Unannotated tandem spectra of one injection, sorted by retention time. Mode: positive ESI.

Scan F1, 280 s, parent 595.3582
595.3559 : 100, 133.0827 : 6, 177.1097 : 6, 89.0554 : 5, 592.8766 : 5, 592.3467 : 4, 593.3799 : 4, 291.2318 : 3, 221.1369 : 3, 247.2039 : 2, 155.0965 : 2, 121.0602 : 2, 165.0889 : 2, 584.3677 : 2, 592.4128 : 1, 199.1242 : 1, 210.1136 : 1, 243.1497 : 1, 265.1630 : 1, 102.0613 : 1, 131.0668 : 1, 232.1299 : 1

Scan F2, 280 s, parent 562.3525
133.0827 : 100, 89.0540 : 91, 177.1100 : 64, 166.0881 : 60, 188.1029 : 53, 291.2301 : 48, 232.1297 : 48, 144.0754 : 38, 85.0961 : 38, 451.2307 : 38, 254.1438 : 35, 247.2054 : 32, 165.0893 : 29, 311.2011 : 29, 407.2074 : 28, 495.2539 : 27, 210.1175 : 26, 559.3181 : 25, 121.0603 : 20, 499.2919 : 19, 559.8222 : 18, 87.0381 : 18

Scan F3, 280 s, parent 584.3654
133.0823 : 100, 89.0550 : 99, 177.1107 : 57, 291.2337 : 56, 188.1009 : 52, 144.0740 : 50, 210.1154 : 44, 166.0887 : 39, 581.3270 : 37, 232.1285 : 37, 247.2056 : 32, 451.2328 : 32, 407.2023 : 30, 254.1417 : 30, 584.3617 : 30, 221.1381 : 28, 333.2144 : 24, 495.2620 : 22, 85.0968 : 22, 581.8262 : 21, 165.0890 : 19, 582.3304 : 19

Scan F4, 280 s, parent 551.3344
551.3304 : 100, 133.0831 : 11, 177.1105 : 8, 89.0550 : 5, 548.3214 : 4, 121.0615 : 3, 548.8300 : 3, 291.2309 : 3, 199.1234 : 2, 155.0971 : 2, 221.1365 : 2, 165.0884 : 2, 247.2060 : 2, 549.3303 : 2, 85.0961 : 2, 473.3437 : 2, 166.0886 : 2, 102.0628 : 2, 243.1496 : 1, 540.3392 : 1, 87.0382 : 1, 124.0759 : 1

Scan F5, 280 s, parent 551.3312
551.3300 : 100, 133.0826 : 9, 177.1110 : 8, 473.3467 : 6, 548.3214 : 5, 89.0550 : 5, 549.3428 : 4, 199.1239 : 4, 221.1375 : 3, 155.0971 : 3, 165.0889 : 3, 291.2307 : 3, 548.8299 : 3, 121.0614 : 2, 540.3381 : 2, 85.0966 : 2, 124.0772 : 2, 247.2038 : 2, 243.1498 : 2, 548.3828 : 1, 477.2693 : 1, 102.0638 : 1

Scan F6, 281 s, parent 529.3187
529.3170 : 100, 133.0821 : 8, 177.1100 : 6, 89.0548 : 5, 526.3090 : 5, 526.8105 : 4, 221.1386 : 3, 121.0602 : 3, 165.0886 : 3, 85.0953 : 3, 527.3171 : 3, 291.2303 : 2, 155.0970 : 2, 199.1256 : 2, 247.2040 : 2, 183.1724 : 2, 518.3242 : 1, 210.1164 : 1, 87.0384 : 1, 455.2505 : 1, 188.1015 : 1, 526.6389 : 1

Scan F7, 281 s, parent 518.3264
89.0550 : 100, 133.0821 : 87, 85.0947 : 83, 177.1109 : 65, 166.0873 : 61, 311.2037 : 49, 127.1429 : 44, 144.0731 : 41, 188.1003 : 40, 518.3219 : 36, 515.3632 : 35, 495.2556 : 34, 455.2546 : 34, 289.1921 : 33, 451.2281 : 33, 121.0586 : 33, 515.1659 : 33, 407.1941 : 32, 247.2036 : 29, 165.0890 : 29, 232.1287 : 27, 254.1443 : 26

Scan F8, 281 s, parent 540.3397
133.0833 : 100, 89.0560 : 68, 166.0880 : 59, 291.2308 : 51, 177.1105 : 51, 144.0742 : 50, 451.2331 : 47, 85.0966 : 45, 537.3115 : 39, 407.2048 : 36, 247.2047 : 34, 210.1153 : 32, 165.0898 : 30, 188.1046 : 30, 127.1441 : 26, 311.2027 : 26, 131.0678 : 24, 495.2490 : 23, 254.1421 : 21, 221.1358 : 19, 477.2661 : 19, 232.1284 : 18

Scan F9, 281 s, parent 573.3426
573.3431 : 100, 177.1096 : 7, 571.0031 : 6, 570.6682 : 6, 133.0823 : 6, 570.3326 : 4, 571.3414 : 4, 221.1377 : 4, 570.8580 : 3, 89.0553 : 3, 291.2313 : 3, 165.0868 : 2, 199.1250 : 2, 121.0609 : 2, 166.0887 : 2, 254.1420 : 2, 124.0784 : 2, 247.2078 : 2, 155.0954 : 2, 562.8549 : 2, 232.1286 : 1, 562.3477 : 1

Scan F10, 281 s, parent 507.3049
507.3032 : 100, 133.0826 : 7, 177.1095 : 6, 504.2987 : 4, 429.3184 : 4, 89.0549 : 4, 121.0627 : 3, 165.0901 : 3, 504.7952 : 3, 155.0978 : 2, 85.0956 : 2, 504.3583 : 2, 221.1374 : 2, 505.3028 : 2, 188.1027 : 2, 199.1261 : 2, 291.2289 : 2, 124.0780 : 2, 496.3109 : 2, 87.0391 : 1, 451.2275 : 1, 433.7452 : 1

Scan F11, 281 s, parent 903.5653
903.5642 : 100, 899.6169 : 3, 900.6152 : 1, 901.5458 : 1, 901.6107 : 1, 817.4500 : 1

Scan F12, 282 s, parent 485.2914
485.2905 : 100, 133.0825 : 6, 482.7782 : 4, 89.0552 : 4, 482.2814 : 3, 177.1138 : 3, 221.1400 : 2, 85.0936 : 2, 165.0898 : 2, 121.0605 : 2, 483.3622 : 1, 146.0910 : 1, 451.2307 : 1, 411.2392 : 1, 232.1304 : 1, 247.2055 : 1, 80.0486 : 1, 291.2319 : 1, 407.3350 : 1, 199.1283 : 1, 87.0384 : 1, 483.3011 : 1

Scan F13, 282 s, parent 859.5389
859.5385 : 100, 855.5847 : 2, 856.5852 : 1, 857.5244 : 1, 177.1113 : 1, 857.5826 : 1, 133.0808 : 1

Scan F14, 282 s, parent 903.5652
903.5635 : 100, 899.6121 : 3, 900.6129 : 1, 882.5863 : 1, 817.4568 : 1, 133.0813 : 1, 901.5332 : 1

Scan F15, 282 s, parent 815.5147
815.5115 : 100, 811.5640 : 2, 812.5599 : 1, 133.0838 : 1, 813.4954 : 1, 729.3981 : 1, 813.5483 : 1

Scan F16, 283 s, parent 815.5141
815.5120 : 100, 811.5534 : 1, 812.5598 : 1, 133.0824 : 1

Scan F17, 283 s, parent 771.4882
771.4864 : 100, 769.3641 : 2, 767.5359 : 1, 768.5257 : 1, 769.4698 : 1, 685.3776 : 1, 221.1362 : 1

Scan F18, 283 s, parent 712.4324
712.4301 : 100, 710.4532 : 14, 709.9516 : 11, 177.1101 : 6, 89.0541 : 6, 133.0818 : 5, 709.4210 : 4, 261.2226 : 3, 710.3998 : 2, 221.1389 : 2, 144.0732 : 2, 265.1600 : 2, 227.1266 : 2, 175.0946 : 2, 210.1124 : 2, 701.9373 : 2, 124.0779 : 2, 85.0968 : 1, 87.0384 : 1, 275.2318 : 1, 415.2201 : 1, 701.4155 : 1

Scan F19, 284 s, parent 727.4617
727.4593 : 100, 724.5065 : 1, 133.0818 : 1, 641.3494 : 1, 649.4565 : 1, 725.4346 : 1, 723.4936 : 1, 724.9573 : 1, 144.0744 : 1

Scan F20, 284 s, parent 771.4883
771.4855 : 100, 769.3610 : 3, 89.0537 : 2, 133.0833 : 1, 769.4991 : 1, 767.5191 : 1, 767.9780 : 1, 768.5223 : 1, 177.1088 : 1, 768.9634 : 1, 175.0895 : 1, 768.4691 : 1, 685.3763 : 1, 709.3522 : 1, 265.1650 : 1, 751.5211 : 1, 750.5056 : 1, 232.1268 : 1

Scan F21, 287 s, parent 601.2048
601.2039 : 100, 381.0952 : 6, 479.1665 : 6, 233.0792 : 4, 382.0988 : 2, 480.1701 : 2, 598.3889 : 1, 133.0828 : 1, 597.3859 : 1, 598.4598 : 1, 234.0811 : 1, 221.1401 : 1, 155.1007 : 1, 599.3992 : 1, 85.0972 : 1, 261.1037 : 1, 177.1088 : 1, 141.1620 : 1, 134.0865 : 1, 188.0957 : 1, 365.1439 : 1

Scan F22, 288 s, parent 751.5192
751.5172 : 100, 749.5003 : 10, 748.4553 : 1, 748.5665 : 1, 747.5677 : 1, 748.9434 : 1, 133.0841 : 1, 749.9402 : 1, 177.1088 : 1, 375.2470 : 1

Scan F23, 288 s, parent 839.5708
839.5687 : 100, 837.5483 : 3, 835.6218 : 3, 837.5031 : 1, 836.6268 : 1, 837.6099 : 1, 419.2792 : 1, 818.5952 : 1

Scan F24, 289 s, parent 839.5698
839.5696 : 100, 837.5567 : 2, 835.6151 : 2, 836.6249 : 1

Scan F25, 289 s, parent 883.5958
883.5955 : 100, 879.6464 : 2, 880.6429 : 1, 881.5949 : 1, 133.0821 : 1, 881.5167 : 1, 881.6702 : 1, 704.6567 : 1

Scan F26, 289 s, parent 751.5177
751.5179 : 100, 749.5027 : 3, 747.5693 : 1, 748.5688 : 1, 749.5801 : 1

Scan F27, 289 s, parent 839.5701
839.5704 : 100, 835.6212 : 2, 837.5542 : 2, 836.6275 : 1, 836.5696 : 1

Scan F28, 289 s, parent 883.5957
883.5956 : 100, 879.6422 : 3, 880.6379 : 1, 881.6486 : 1

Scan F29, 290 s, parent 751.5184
751.5179 : 100, 749.5037 : 1, 747.5539 : 1, 748.5699 : 1

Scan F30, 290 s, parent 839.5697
839.5690 : 100, 837.5513 : 3, 835.6190 : 2, 836.6152 : 1, 133.0823 : 1

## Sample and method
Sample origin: Homo sapiens
Mass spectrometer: maXis
Clinical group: healthy
Material: skin
Dataset: DrugMetabolism
MassIVE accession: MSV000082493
